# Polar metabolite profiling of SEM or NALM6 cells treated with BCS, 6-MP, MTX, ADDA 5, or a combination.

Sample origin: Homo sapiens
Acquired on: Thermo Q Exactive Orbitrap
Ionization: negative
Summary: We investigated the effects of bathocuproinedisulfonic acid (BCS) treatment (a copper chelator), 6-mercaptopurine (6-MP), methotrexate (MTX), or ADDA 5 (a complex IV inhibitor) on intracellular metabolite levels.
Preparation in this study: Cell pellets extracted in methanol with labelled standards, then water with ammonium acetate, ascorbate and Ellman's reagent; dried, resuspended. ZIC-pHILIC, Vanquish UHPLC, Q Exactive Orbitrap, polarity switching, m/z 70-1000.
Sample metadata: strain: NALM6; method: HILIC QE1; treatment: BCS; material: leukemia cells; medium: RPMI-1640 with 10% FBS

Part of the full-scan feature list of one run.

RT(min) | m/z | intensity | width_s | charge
1.94 | 291.160 | 4.6e5 | 7 | -
1.94 | 410.013 | 4.5e5 | 8 | -
1.94 | 395.039 | 4.4e5 | 8 | -
1.94 | 505.971 | 4.3e5 | 11 | -
1.94 | 275.166 | 4.3e5 | 3 | -
1.94 | 474.078 | 4.2e5 | 6 | -
1.94 | 378.809 | 3.9e5 | 9 | -
1.94 | 287.223 | 3.9e5 | 9 | -
1.94 | 389.064 | 3.8e5 | 10 | -
1.94 | 277.976 | 3.7e5 | 9 | -
1.94 | 373.046 | 3.5e5 | 11 | -
1.94 | 252.482 | 3.5e5 | 10 | -
1.96 | 274.003 | 5.0e6 | 7 | 1
1.96 | 350.984 | 1.6e6 | 8 | -
1.96 | 318.998 | 8.4e5 | 10 | -
1.96 | 295.155 | 7.3e5 | 10 | -
1.96 | 313.079 | 5.6e5 | 9 | -
1.97 | 456.975 | 3.5e6 | 10 | 1
1.97 | 393.023 | 2.2e6 | 11 | -
1.97 | 185.155 | 1.8e6 | 10 | -
1.97 | 763.562 | 1.7e6 | 14 | 1
1.97 | 842.556 | 1.6e6 | 24 | 1
1.97 | 213.150 | 1.6e6 | 10 | -
1.97 | 332.975 | 1.6e6 | 7 | -
1.97 | 336.328 | 1.2e6 | 12 | -
1.97 | 249.150 | 1.1e6 | 9 | -
1.97 | 351.005 | 1.1e6 | 10 | -
1.97 | 498.290 | 1.0e6 | 10 | -
1.97 | 227.166 | 8.6e5 | 6 | -
1.97 | 871.591 | 8.5e5 | 22 | -
1.97 | 153.990 | 8.3e5 | 13 | -
1.97 | 241.181 | 8.0e5 | 10 | -
1.97 | 848.601 | 7.8e5 | 22 | -
1.97 | 528.274 | 7.2e5 | 10 | -
1.97 | 267.161 | 6.8e5 | 8 | -
1.97 | 214.000 | 6.4e5 | 9 | -
1.97 | 325.166 | 6.2e5 | 11 | -
1.97 | 229.181 | 6.2e5 | 8 | -
1.97 | 236.106 | 5.9e5 | 13 | -
1.97 | 230.994 | 5.9e5 | 8 | -
1.97 | 225.010 | 5.7e5 | 8 | -
1.97 | 295.182 | 5.7e5 | 9 | -
1.97 | 255.197 | 5.2e5 | 10 | -
1.97 | 271.192 | 5.1e5 | 8 | -
1.97 | 255.161 | 4.9e5 | 10 | -
1.97 | 682.013 | 4.9e5 | 7 | -
1.97 | 240.059 | 4.6e5 | 8 | -
1.97 | 257.176 | 4.4e5 | 12 | -
1.97 | 227.998 | 4.2e5 | 10 | -
1.97 | 471.070 | 4.1e5 | 6 | -
1.97 | 329.234 | 4.0e5 | 6 | -
1.99 | 269.140 | 1.7e6 | 10 | 1
1.99 | 243.197 | 6.6e5 | 12 | -
1.99 | 297.048 | 4.5e5 | 8 | -
1.99 | 241.057 | 3.5e5 | 6 | -
1.99 | 239.060 | 4.3e6 | 7 | -
1.99 | 258.008 | 4.3e6 | 8 | 1
1.99 | 223.029 | 2.7e6 | 10 | -
1.99 | 255.114 | 2.7e6 | 7 | -
1.99 | 349.978 | 2.3e6 | 11 | -
1.99 | 135.030 | 1.8e6 | 17 | -
1.99 | 210.041 | 1.6e6 | 14 | -
1.99 | 209.155 | 1.4e6 | 11 | -
1.99 | 253.145 | 1.3e6 | 10 | -
1.99 | 300.045 | 1.0e6 | 17 | -
1.99 | 354.102 | 9.5e5 | 11 | -
1.99 | 215.165 | 9.2e5 | 10 | -
1.99 | 844.571 | 9.0e5 | 24 | -
1.99 | 270.208 | 7.1e5 | 8 | -
1.99 | 195.070 | 6.1e5 | 6 | -
1.99 | 233.155 | 5.6e5 | 6 | -
1.99 | 639.900 | 5.6e5 | 13 | 1
1.99 | 551.958 | 5.1e5 | 12 | -
1.99 | 240.034 | 4.8e5 | 5 | -
1.99 | 746.515 | 4.6e5 | 13 | -
1.99 | 515.992 | 4.6e5 | 10 | -
1.99 | 409.018 | 4.4e5 | 5 | -
1.99 | 522.238 | 3.9e5 | 6 | -
1.99 | 606.992 | 3.6e5 | 14 | -
2.02 | 770.056 | 2.7e6 | 11 | 1
2.02 | 138.002 | 2.5e6 | 14 | -
2.02 | 229.959 | 2.0e6 | 10 | -
2.02 | 500.279 | 1.6e6 | 10 | 1
2.02 | 201.114 | 1.2e6 | 11 | -
2.02 | 742.541 | 6.8e5 | 16 | -
2.02 | 376.974 | 6.0e5 | 6 | -
2.02 | 229.145 | 4.8e5 | 14 | -
2.02 | 417.075 | 4.0e5 | 6 | -
2.02 | 524.280 | 3.6e5 | 11 | -
2.04 | 286.066 | 9.5e5 | 7 | -
2.04 | 604.327 | 6.0e5 | 10 | 1
2.05 | 376.062 | 3.4e6 | 9 | 1
2.05 | 173.118 | 3.3e6 | 10 | -
2.05 | 332.072 | 2.8e6 | 10 | 1
2.05 | 221.082 | 2.6e6 | 6 | -
2.05 | 334.033 | 2.1e6 | 14 | -
2.05 | 211.098 | 1.7e6 | 10 | -
2.05 | 584.358 | 1.2e6 | 11 | 1
2.05 | 199.134 | 1.1e6 | 11 | -
2.05 | 360.030 | 1.1e6 | 10 | 1
2.05 | 299.027 | 1.1e6 | 8 | -
2.05 | 269.105 | 1.1e6 | 9 | -
2.05 | 177.092 | 1.0e6 | 10 | -
2.05 | 413.065 | 9.7e5 | 9 | -
2.05 | 211.134 | 9.4e5 | 11 | -
2.05 | 448.308 | 9.4e5 | 8 | 1
2.05 | 582.343 | 8.1e5 | 10 | 1
2.05 | 448.083 | 7.9e5 | 11 | -
2.05 | 205.160 | 7.8e5 | 19 | -
2.05 | 330.056 | 7.5e5 | 9 | -
2.05 | 225.150 | 7.1e5 | 11 | -
2.05 | 307.113 | 6.1e5 | 8 | -
2.05 | 254.698 | 6.1e5 | 13 | -
2.05 | 262.064 | 6.0e5 | 8 | -
2.05 | 167.108 | 5.8e5 | 10 | -
2.05 | 249.033 | 5.6e5 | 6 | -
2.05 | 249.088 | 5.5e5 | 8 | -
2.05 | 401.111 | 5.4e5 | 10 | -
2.05 | 181.054 | 5.4e5 | 10 | -
2.05 | 256.192 | 4.8e5 | 8 | -
2.05 | 362.959 | 4.8e5 | 7 | -
2.05 | 334.981 | 4.4e5 | 6 | -
2.05 | 228.023 | 4.2e5 | 5 | -
2.05 | 454.987 | 4.1e5 | 8 | -
2.05 | 313.166 | 3.7e5 | 10 | -
2.07 | 457.054 | 2.9e6 | 8 | 1
2.07 | 366.063 | 6.4e5 | 6 | -
2.07 | 439.057 | 6.0e5 | 10 | -
2.07 | 227.129 | 5.2e5 | 14 | -
2.07 | 329.126 | 3.8e5 | 8 | -
2.07 | 318.036 | 3.4e5 | 8 | -
2.07 | 212.012 | 4.1e6 | 10 | 1
2.07 | 359.172 | 8.4e5 | 7 | -
2.07 | 297.100 | 6.8e5 | 8 | -
2.07 | 344.027 | 6.5e5 | 7 | -
2.07 | 389.128 | 6.4e5 | 8 | -
2.07 | 304.023 | 5.5e5 | 14 | -
2.07 | 322.074 | 5.0e5 | 10 | -
2.07 | 396.041 | 3.7e5 | 7 | -
2.09 | 382.027 | 3.9e5 | 6 | -
2.10 | 150.002 | 4.2e6 | 10 | -
2.10 | 123.015 | 3.6e6 | 10 | -
2.10 | 120.999 | 1.8e6 | 11 | -
2.10 | 288.045 | 1.8e6 | 10 | 1
2.10 | 185.118 | 1.4e6 | 11 | -
2.10 | 317.044 | 1.3e6 | 8 | -
2.10 | 556.327 | 1.2e6 | 10 | 1
2.10 | 277.083 | 8.0e5 | 10 | -
2.10 | 318.968 | 5.0e5 | 8 | -
2.10 | 222.023 | 5.0e5 | 5 | -
2.10 | 433.029 | 4.8e5 | 7 | -
2.10 | 285.127 | 4.5e5 | 6 | -
2.10 | 295.988 | 4.4e5 | 8 | -
2.10 | 346.073 | 4.1e5 | 8 | -
2.10 | 164.018 | 4.0e5 | 8 | -
2.10 | 225.114 | 3.4e5 | 5 | -
2.12 | 409.047 | 3.1e6 | 8 | 1
2.12 | 318.056 | 1.6e6 | 11 | 1
2.12 | 693.110 | 1.5e6 | 6 | 1
2.12 | 254.040 | 7.5e5 | 9 | -
2.12 | 256.056 | 4.5e5 | 6 | -
2.13 | 284.050 | 4.9e6 | 8 | 1
2.13 | 212.075 | 3.1e6 | 11 | 1
2.13 | 149.010 | 2.7e6 | 8 | -
2.13 | 152.018 | 2.1e6 | 10 | -
2.13 | 154.006 | 1.7e6 | 6 | -
2.13 | 254.023 | 1.6e6 | 8 | 1
2.13 | 429.088 | 1.5e6 | 9 | 1
2.13 | 239.546 | 1.0e6 | 7 | -
2.13 | 479.092 | 1.0e6 | 8 | 1
2.13 | 392.056 | 9.8e5 | 9 | -
2.13 | 136.023 | 8.9e5 | 8 | -
2.13 | 299.116 | 7.4e5 | 10 | -
2.13 | 534.084 | 6.9e5 | 8 | -
2.13 | 213.114 | 6.0e5 | 8 | -
2.13 | 153.092 | 5.7e5 | 8 | -
2.13 | 433.099 | 5.1e5 | 6 | -
2.13 | 122.007 | 4.4e5 | 6 | -
2.13 | 338.023 | 4.4e5 | 6 | -
2.13 | 267.048 | 4.2e5 | 7 | -
2.13 | 75.009 | 4.2e5 | 13 | -
2.13 | 244.031 | 4.2e5 | 8 | -
2.13 | 332.035 | 4.2e5 | 8 | -
2.13 | 282.021 | 4.2e5 | 8 | -
2.13 | 285.995 | 4.1e5 | 24 | -
2.13 | 271.120 | 4.0e5 | 8 | -
2.13 | 117.019 | 3.8e5 | 10 | -
2.13 | 297.171 | 3.6e5 | 11 | -
2.14 | 366.023 | 2.9e6 | 6 | 1
2.14 | 393.982 | 1.7e6 | 9 | 1
2.14 | 582.095 | 4.6e5 | 7 | -
2.14 | 226.036 | 4.4e5 | 8 | -
2.14 | 375.051 | 4.4e5 | 6 | -
2.14 | 425.041 | 4.4e5 | 6 | -
2.15 | 171.103 | 4.7e6 | 10 | 1
2.15 | 323.035 | 4.6e6 | 5 | 1
2.15 | 312.055 | 3.0e6 | 6 | 1
2.15 | 362.046 | 2.6e6 | 10 | 1
2.15 | 166.041 | 2.1e6 | 8 | -
2.15 | 255.061 | 2.0e6 | 6 | 1
